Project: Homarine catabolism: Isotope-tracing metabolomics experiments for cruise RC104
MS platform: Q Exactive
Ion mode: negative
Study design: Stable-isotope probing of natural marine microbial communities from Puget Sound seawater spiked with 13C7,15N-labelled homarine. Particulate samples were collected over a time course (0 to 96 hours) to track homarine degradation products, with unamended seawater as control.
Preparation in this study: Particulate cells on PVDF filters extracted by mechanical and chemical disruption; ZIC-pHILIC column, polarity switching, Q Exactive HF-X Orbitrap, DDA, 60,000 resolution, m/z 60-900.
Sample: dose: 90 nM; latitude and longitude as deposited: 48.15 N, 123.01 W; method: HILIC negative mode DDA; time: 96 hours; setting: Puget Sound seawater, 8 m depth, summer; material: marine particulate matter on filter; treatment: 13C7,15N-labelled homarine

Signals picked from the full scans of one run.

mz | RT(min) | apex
110.0349 | 24.09 | 6.8e5
100.0027 | 24.13 | 4.5e5
176.0456 | 24.13 | 2.3e5
139.0137 | 24.13 | 1.8e5
140.9644 | 24.23 | 8.0e5
156.9421 | 24.23 | 6.2e5
61.0168 | 24.23 | 2.5e5
61.0169 | 24.27 | 1.9e5
106.0158 | 24.30 | 1.2e5
135.0188 | 24.32 | 3.2e5
131.0351 | 24.32 | 3.1e5
162.0298 | 24.32 | 1.8e5
153.0294 | 24.36 | 2.8e5
203.0567 | 24.36 | 1.5e5
61.0169 | 24.43 | 3.3e5
196.9349 | 24.44 | 1.2e5
248.9271 | 24.46 | 1.2e5
131.0351 | 24.48 | 3.0e5
176.0456 | 24.48 | 2.2e5
162.0298 | 24.50 | 2.1e5
123.0187 | 24.53 | 8.0e5
177.9462 | 24.53 | 2.8e5
106.0155 | 24.53 | 1.3e5
153.0294 | 24.55 | 3.0e5
131.0351 | 24.56 | 2.7e5
100.9979 | 24.58 | 5.7e5
109.0030 | 24.58 | 2.3e5
61.0167 | 24.63 | 3.2e5
69.0081 | 24.65 | 1.2e6
106.0158 | 24.70 | 1.3e5
61.0007 | 24.73 | 4.0e5
61.0167 | 24.75 | 6.8e5
61.1150 | 24.75 | 3.4e5
192.0406 | 24.75 | 1.1e5
61.0360 | 24.77 | 1.3e5
131.0351 | 24.80 | 3.2e5
162.0299 | 24.80 | 2.1e5
109.0030 | 24.80 | 2.0e5
610.8231 | 24.82 | 1.3e5
420.8767 | 24.84 | 1.2e5
663.8048 | 24.84 | 1.2e5
131.0351 | 24.92 | 2.7e5
65.9972 | 24.95 | 2.2e6
